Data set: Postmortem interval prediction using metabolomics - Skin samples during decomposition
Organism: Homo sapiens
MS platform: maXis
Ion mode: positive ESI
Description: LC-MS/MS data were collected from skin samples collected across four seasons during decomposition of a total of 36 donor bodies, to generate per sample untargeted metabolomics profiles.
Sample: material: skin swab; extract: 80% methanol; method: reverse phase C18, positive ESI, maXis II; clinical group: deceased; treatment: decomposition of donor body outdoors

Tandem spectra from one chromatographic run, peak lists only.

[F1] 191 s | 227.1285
91.050;39 92.060;50 95.049;46 95.089;56 127.069;24 127.114;61 130.077;48 135.099;49 151.116;96 162.989;50 163.107;100 191.067;50 191.113;88 192.089;54 209.125;71 209.163;29

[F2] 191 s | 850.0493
183.058;7 235.986;5 236.962;9 249.898;10 254.967;11 265.922;8 277.919;6 288.004;6 315.948;5 317.941;6 330.965;6 359.040;8 411.951;6 523.958;6 564.905;6 566.314;7 581.297;6 614.252;6 655.921;6 655.966;6 675.961;9 706.210;5 807.819;9 807.895;9 808.010;100 808.967;12 810.002;7 850.053;35

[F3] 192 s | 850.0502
151.943;7 158.118;8 232.895;7 246.915;11 247.934;7 264.891;7 299.156;7 299.931;6 310.117;7 317.951;7 323.088;7 330.002;7 359.830;7 395.991;8 411.944;9 468.030;7 521.933;6 523.952;8 543.827;10 563.953;9 582.224;7 597.196;7 675.986;11 695.993;8 807.998;100 808.974;18 809.011;16 850.055;32

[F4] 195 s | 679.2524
205.096;3 215.022;3 263.084;2 265.123;3 267.049;3 294.069;3 337.032;4 337.102;62 338.105;16 339.120;2 353.181;3 359.064;3 365.040;2 365.133;100 365.190;7 366.108;6 366.144;16 367.140;3 367.193;5 383.152;3 391.068;4 459.219;3 502.997;3 583.173;3 643.090;3 645.302;2 676.328;3 677.291;2

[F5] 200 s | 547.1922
150.063;6 184.138;4 205.074;6 211.060;6 213.122;7 214.973;5 226.054;5 233.046;7 233.073;22 237.077;6 253.116;5 266.065;4 291.153;5 302.158;4 323.053;4 335.183;5 337.106;100 337.181;6 338.105;21 339.103;9 339.156;5 346.133;5 365.136;5 375.057;5 395.163;5 406.130;6 459.175;6 545.274;7

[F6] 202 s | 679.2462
114.055;4 160.976;4 249.145;3 285.054;4 289.166;3 303.045;3 315.159;3 335.164;4 337.055;13 337.102;38 338.110;8 339.040;3 344.119;4 365.131;100 366.105;6 366.140;28 367.152;5 367.191;4 369.183;3 379.243;3 386.176;3 392.097;3 399.088;4 415.117;3 421.165;3 437.149;3 453.136;3 477.185;3

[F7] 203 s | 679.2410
133.082;3 163.063;3 163.086;2 181.044;3 207.068;2 247.085;4 306.093;3 311.118;4 315.156;5 323.166;3 335.163;3 335.193;3 337.099;45 338.109;11 339.105;3 339.133;2 361.183;2 363.156;2 365.053;6 365.136;100 366.143;17 367.139;6 370.050;3 371.228;3 402.141;2 597.959;4 659.162;3 677.253;2

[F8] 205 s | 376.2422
105.034;5 113.097;4 123.119;3 149.024;3 149.064;23 160.086;3 161.116;3 169.071;3 179.100;4 195.124;8 197.204;6 207.048;4 239.112;3 245.147;3 251.070;3 260.097;3 262.176;4 273.078;4 273.175;3 277.145;4 282.084;4 285.214;4 315.110;3 315.182;3 321.120;3 355.185;6 374.240;4 376.246;100

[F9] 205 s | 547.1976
163.079;3 233.078;12 233.115;6 234.083;7 252.081;4 294.174;6 295.162;4 298.091;4 307.143;3 319.148;3 321.173;3 321.920;5 335.082;3 335.184;4 337.025;7 337.063;25 337.104;100 338.078;11 338.117;15 339.055;3 387.087;4 421.236;4 490.285;3 499.163;3 513.174;4 532.276;3 544.252;3 545.264;4

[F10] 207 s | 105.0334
104.894;27 105.031;100 105.057;27

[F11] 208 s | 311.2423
89.062;22 112.080;8 125.096;9 154.043;12 157.112;15 169.071;12 171.089;19 179.089;11 190.098;13 195.125;8 210.150;12 227.208;23 233.108;17 244.086;14 249.107;18 255.145;10 275.197;12 276.042;10 278.091;8 280.927;7 285.231;8 290.768;10 293.178;13 293.215;32 294.219;7 295.093;16 309.172;19 311.245;100

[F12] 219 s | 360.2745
125.097;10 139.109;9 144.135;16 157.080;8 163.040;17 163.076;100 163.107;6 164.057;6 164.072;14 170.112;11 173.107;8 173.122;8 174.150;13 183.065;9 210.152;8 214.154;11 227.113;9 228.157;7 230.082;7 233.064;8 246.165;33 256.124;8 323.103;8 324.256;7 341.187;9 342.145;10 358.274;6 360.276;98

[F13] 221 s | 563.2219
171.076;2 205.029;3 211.136;2 249.107;14 250.109;5 255.174;3 271.102;2 302.134;3 305.161;3 315.126;2 335.165;3 335.191;2 337.100;100 338.045;2 338.108;25 338.195;2 339.103;3 339.185;4 340.051;3 353.090;2 357.045;2 360.911;2 365.124;6 379.189;2 391.216;2 407.276;2 518.212;3 563.214;3

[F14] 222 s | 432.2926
101.061;16 104.094;14 127.081;12 146.066;12 149.057;12 163.076;16 164.108;19 171.107;11 199.094;15 233.059;20 234.090;17 239.048;16 264.168;13 281.005;16 281.139;20 290.218;19 291.176;14 293.082;12 307.140;12 309.196;18 312.178;14 318.190;18 319.184;14 333.188;14 391.370;22 397.255;13 415.269;19 432.296;100

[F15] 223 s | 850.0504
112.048;6 155.988;5 246.928;5 247.925;5 289.937;5 299.924;5 319.947;5 328.234;5 340.106;5 359.936;11 403.196;5 435.163;5 443.116;5 460.994;5 563.959;9 563.990;7 565.019;5 565.987;5 568.939;5 675.917;10 675.981;9 677.940;5 807.850;6 807.954;52 808.000;100 808.916;10 809.003;20 810.015;5

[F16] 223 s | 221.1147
202.116;10 221.114;100

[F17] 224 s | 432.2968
119.088;14 146.084;11 157.094;16 167.088;12 175.142;12 182.121;9 204.138;10 231.091;11 232.976;10 233.012;9 233.062;10 233.081;13 245.081;12 246.109;16 260.123;9 261.109;17 262.975;13 268.094;12 284.147;12 318.191;9 390.216;9 396.115;13 397.208;16 409.125;12 430.179;19 430.332;10 430.364;11 432.295;100

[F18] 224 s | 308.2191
98.096;3 121.092;5 131.026;3 139.079;5 160.086;4 161.132;5 167.072;4 173.124;5 178.108;3 183.115;5 190.126;4 191.107;3 213.151;4 227.183;3 233.156;4 242.112;3 242.183;4 246.917;3 247.028;6 262.138;3 262.220;5 288.199;3 290.215;14 291.170;3 291.199;10 292.210;4 306.203;4 308.218;100

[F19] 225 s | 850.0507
194.004;7 209.079;8 229.034;5 249.040;5 256.919;5 299.932;8 319.926;7 348.956;8 412.925;5 439.966;5 447.081;5 501.269;5 504.188;6 523.960;6 532.677;5 537.124;6 543.866;7 543.988;6 563.915;7 655.963;6 675.991;13 676.986;7 807.808;8 807.905;21 807.999;100 809.009;25 810.013;7 850.047;46

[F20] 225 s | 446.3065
118.081;2 130.094;3 142.073;3 160.098;42 161.075;6 161.102;2 167.078;3 171.103;3 182.103;3 211.128;4 233.081;8 241.200;2 260.184;42 261.187;5 293.212;6 311.198;3 311.226;5 314.193;5 326.256;2 344.208;3 348.230;2 393.233;3 398.118;3 426.283;3 428.292;5 444.229;3 444.261;3 446.309;100

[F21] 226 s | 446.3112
101.060;4 118.087;8 126.094;4 142.058;4 160.096;37 162.074;4 167.022;4 171.113;5 182.098;4 201.159;4 211.140;5 227.124;7 231.134;4 233.082;5 260.190;36 263.111;5 293.214;4 311.713;6 312.212;4 332.178;6 332.208;6 349.170;4 411.265;4 428.237;4 428.292;7 429.193;4 444.294;5 446.308;100

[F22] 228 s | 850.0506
208.069;8 212.923;11 222.150;9 232.940;10 237.151;8 246.929;9 266.943;8 294.128;8 297.937;9 387.206;9 392.195;10 411.158;9 452.947;10 523.896;9 543.967;15 546.958;9 563.963;10 574.409;9 637.263;12 655.905;10 656.036;10 675.983;22 736.286;10 807.839;18 807.999;100 808.957;13 809.005;25 811.981;8

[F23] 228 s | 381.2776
141.088;55 150.051;59 153.076;52 158.094;69 161.137;96 166.117;56 169.085;57 175.046;75 182.089;61 183.104;49 194.155;56 220.158;67 247.085;88 275.136;44 279.191;77 283.150;56 301.184;63 307.140;64 311.197;59 327.170;43 335.036;60 347.142;72 355.101;73 362.163;89 363.277;89 364.207;84 366.201;51 379.198;100

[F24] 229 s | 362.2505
95.089;17 99.076;35 105.035;19 113.097;25 116.105;27 118.086;18 152.103;23 163.031;22 163.073;100 164.076;28 173.078;17 182.087;17 183.124;18 184.132;17 187.136;17 189.096;17 189.117;19 195.094;17 210.137;19 214.144;22 215.015;19 224.126;17 244.142;18 264.111;17 302.235;17 333.218;21 346.160;25 360.263;19

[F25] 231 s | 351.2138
95.089;21 125.054;18 163.038;19 171.106;26 179.075;20 197.155;14 199.089;25 228.094;13 232.193;13 235.135;14 236.124;25 250.145;21 251.130;14 254.047;25 267.095;15 271.192;21 291.085;14 299.212;21 302.134;13 304.210;18 313.184;18 315.192;15 324.081;14 333.194;14 333.260;19 334.195;100 349.154;20 349.212;36

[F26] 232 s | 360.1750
105.038;21 141.093;10 155.114;9 163.077;100 164.075;8 190.119;10 193.165;14 221.105;9 225.107;9 237.066;12 238.160;11 244.105;6 245.165;8 261.184;10 267.182;8 271.176;10 305.166;8 308.199;14 324.199;8 325.182;11 341.200;13 342.148;9 343.218;9 344.170;6 345.208;9 352.245;10 358.212;12 358.240;6

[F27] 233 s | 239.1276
95.085;9 98.087;11 117.077;17 117.094;15 122.089;18 161.113;11 163.041;8 163.072;12 194.159;9 221.113;9 221.194;10 222.132;12 239.125;100

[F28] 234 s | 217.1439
83.082;21 105.033;73 125.060;36 135.118;73 153.131;100 154.987;43 155.147;55 162.137;29 163.110;45 175.111;34 180.142;29 181.120;42 205.009;44 215.028;31

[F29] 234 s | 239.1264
85.104;16 123.117;7 163.073;17 164.081;17 167.043;6 181.089;9 199.000;7 211.076;3 219.094;9 221.152;8 223.162;3 223.193;4 223.267;3 223.945;2 239.124;100

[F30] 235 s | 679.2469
109.063;3 149.044;3 227.066;3 245.026;3 249.096;3 259.088;3 287.188;2 335.203;2 337.104;73 338.100;8 341.089;3 350.192;2 351.064;4 353.193;3 355.232;3 361.197;4 363.182;4 365.055;7 365.138;100 366.079;4 366.138;21 367.111;5 367.182;4 408.232;3 430.127;3 495.117;3 677.254;3 677.419;3

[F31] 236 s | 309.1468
105.073;75 131.079;42 143.060;73 149.064;86 149.099;72 165.127;53 172.086;61 173.093;75 207.054;53 209.116;53 226.924;59 229.061;51 230.078;100 233.063;54 235.070;72 236.074;62 240.073;73 251.080;64 259.081;49 261.117;69 269.114;62 276.993;56 289.157;51 291.165;57 291.194;69 293.249;42 298.120;69 307.236;96

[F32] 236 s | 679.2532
147.116;3 232.157;3 290.166;3 301.152;2 321.177;4 335.165;2 337.105;59 337.171;3 338.077;6 338.112;15 339.115;2 349.155;3 354.252;3 358.228;2 361.187;3 365.135;100 365.198;3 366.142;23 367.194;7 367.231;2 368.139;2 385.176;2 391.200;2 414.136;3 466.274;2 597.833;2 620.399;2 642.315;2

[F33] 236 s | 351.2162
179.004;7 183.071;17 197.160;14 220.173;14 221.071;16 223.130;15 225.115;15 228.133;10 230.059;25 239.094;14 242.046;8 293.106;11 293.170;16 297.249;8 304.149;14 313.140;13 315.182;11 316.193;9 332.202;14 334.200;26 334.245;11 337.813;7 346.272;5 349.080;6 349.203;25 349.264;12 351.212;100

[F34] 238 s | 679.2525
159.101;3 163.076;4 169.063;3 191.108;3 257.058;3 284.243;4 286.138;4 295.220;3 313.085;3 316.847;4 322.155;5 335.177;5 336.924;3 337.032;6 337.104;47 338.109;15 342.194;3 351.145;5 364.984;4 365.134;100 366.141;12 366.268;3 367.152;7 367.196;8 373.070;4 441.149;4 523.290;3 677.348;4

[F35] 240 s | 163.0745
105.032;31 106.034;10 163.073;100

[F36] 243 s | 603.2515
137.084;3 203.079;3 212.075;3 217.029;4 229.073;3 231.062;4 243.099;4 248.150;3 261.107;22 289.147;3 300.127;3 305.158;4 334.160;3 363.179;3 365.013;2 365.132;100 366.135;15 369.209;4 394.101;3 468.184;3 526.201;3 540.317;3 541.253;3 543.324;4 545.269;3 585.334;3 600.327;3 600.409;4

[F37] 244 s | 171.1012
91.032;11 93.023;9 97.107;12 98.096;11 99.031;12 99.046;11 100.988;8 101.025;12 107.087;13 111.078;12 125.096;10 129.060;19 135.079;23 141.037;14 153.073;9 171.104;100

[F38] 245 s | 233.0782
117.066;4 145.016;8 159.110;6 203.085;4 204.097;4 205.094;4 215.027;3 218.099;4 233.075;100

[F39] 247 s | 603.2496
108.052;2 186.152;3 195.132;3 238.125;3 243.094;3 251.086;3 254.175;3 261.105;23 262.109;4 278.187;4 289.110;2 298.185;2 313.100;2 327.120;2 348.115;2 348.154;3 351.172;3 353.180;3 365.134;100 365.191;3 366.145;16 366.914;3 367.112;3 367.140;6 367.184;3 367.214;3 369.187;4 387.196;4

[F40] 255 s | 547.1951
133.972;5 159.098;5 170.018;5 170.080;6 186.207;6 205.101;6 214.075;4 233.078;36 248.009;6 248.914;4 259.079;5 265.040;4 279.179;5 321.075;5 337.102;100 338.110;20 339.170;6 351.198;5 379.000;7 382.203;5 407.168;5 442.110;6 490.282;5 491.260;5 532.279;9 544.295;6 544.388;8 545.285;5

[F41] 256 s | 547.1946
133.966;7 171.114;7 188.095;5 189.120;7 211.094;6 233.073;18 238.181;9 253.079;7 256.055;6 278.213;6 293.132;6 301.925;6 309.120;5 337.047;7 337.109;100 338.040;6 338.103;27 339.119;12 342.139;9 418.270;5 430.276;7 471.107;6 471.197;6 511.374;7 512.659;6 528.250;8 544.290;5 545.287;5

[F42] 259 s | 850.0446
165.947;10 229.001;8 241.110;10 245.945;8 248.916;10 250.916;8 254.978;19 256.970;11 317.064;9 317.945;15 319.941;9 329.990;10 363.153;14 411.962;10 432.983;12 442.224;8 471.954;12 484.215;9 501.225;9 563.969;11 675.934;8 675.991;17 807.827;12 807.907;23 808.011;100 808.909;14 809.020;30 850.037;58

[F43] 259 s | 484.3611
95.084;10 105.062;9 130.053;9 148.054;16 172.136;11 174.068;9 199.170;12 209.133;9 221.145;11 246.073;11 248.153;12 261.043;9 277.213;10 280.208;13 284.061;9 291.687;10 293.213;13 295.227;51 296.259;17 298.234;10 312.251;15 338.242;10 387.912;10 392.192;10 466.335;17 482.316;18 482.342;18 484.365;100

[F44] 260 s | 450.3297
95.116;9 99.044;9 125.081;14 125.100;15 164.096;13 171.090;8 189.109;13 193.092;8 195.119;12 227.121;22 235.205;8 239.107;8 245.139;39 295.210;11 359.173;9 371.272;10 391.300;8 397.183;12 397.225;14 414.124;10 415.174;21 415.236;77 416.238;10 432.317;9 433.225;8 448.216;16 448.305;13 450.335;100

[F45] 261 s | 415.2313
104.109;37 107.086;100 125.095;36 166.132;36 176.070;41 186.156;69 189.069;47 198.119;48 210.148;40 213.071;40 214.166;41 227.072;44 228.142;58 229.154;45 255.117;60 259.089;42 269.088;43 300.216;58 302.119;47 302.206;61 314.199;41 321.143;43 349.311;40 353.144;41 396.277;46 398.203;40 413.220;36 413.269;40

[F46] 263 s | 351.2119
195.055;4 195.107;5 206.121;3 211.119;3 252.139;1 297.225;5 302.324;3 304.205;3 320.216;6 327.190;2 333.207;1 333.279;3 349.200;23 349.281;3 351.212;100

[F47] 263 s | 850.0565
175.989;6 246.910;7 246.989;6 247.010;7 249.865;6 272.262;7 297.937;8 316.078;7 319.933;7 320.171;7 328.932;6 335.196;8 349.995;6 358.939;9 359.947;8 445.348;6 451.951;7 498.251;6 523.969;9 543.978;12 627.986;7 675.979;15 676.014;7 807.906;29 807.996;100 809.007;17 810.378;9 850.052;34

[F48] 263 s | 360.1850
95.084;11 105.034;16 106.034;9 107.072;7 125.057;7 127.104;7 141.094;7 163.074;100 164.064;13 164.080;16 172.172;7 188.165;8 193.111;7 198.114;8 199.151;11 201.093;7 211.107;10 212.071;9 261.152;7 263.217;8 280.232;7 306.176;8 314.206;10 339.227;7 340.204;11 341.027;9 343.193;8 358.263;10

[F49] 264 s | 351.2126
133.087;3 134.098;4 147.117;5 151.050;7 190.123;4 207.163;3 227.084;3 228.136;4 231.110;2 235.133;4 251.135;2 253.095;3 266.174;2 268.189;4 285.067;3 296.171;4 305.217;6 308.207;4 317.215;4 319.248;5 333.173;3 333.214;4 335.170;5 346.186;4 349.122;3 349.173;10 349.201;22 351.211;100

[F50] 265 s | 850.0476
175.985;7 177.026;8 219.124;8 232.975;7 245.142;7 247.937;6 269.970;6 324.934;8 359.942;9 411.934;8 449.249;7 460.970;7 479.252;12 486.216;8 525.297;10 536.697;9 543.982;11 563.971;8 675.931;9 675.999;15 694.027;9 807.784;7 807.992;100 808.928;9 808.988;17 809.969;15 847.473;7 850.048;51

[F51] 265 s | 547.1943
95.069;3 97.098;5 123.047;4 165.088;4 193.056;3 202.053;3 233.081;16 233.127;4 249.074;4 255.102;5 265.109;4 309.185;4 333.202;4 337.045;19 337.103;100 338.014;4 338.105;18 344.128;5 351.228;3 405.193;3 415.226;4 428.242;4 438.221;4 512.316;5 529.382;3 544.203;4 544.322;4 545.309;3
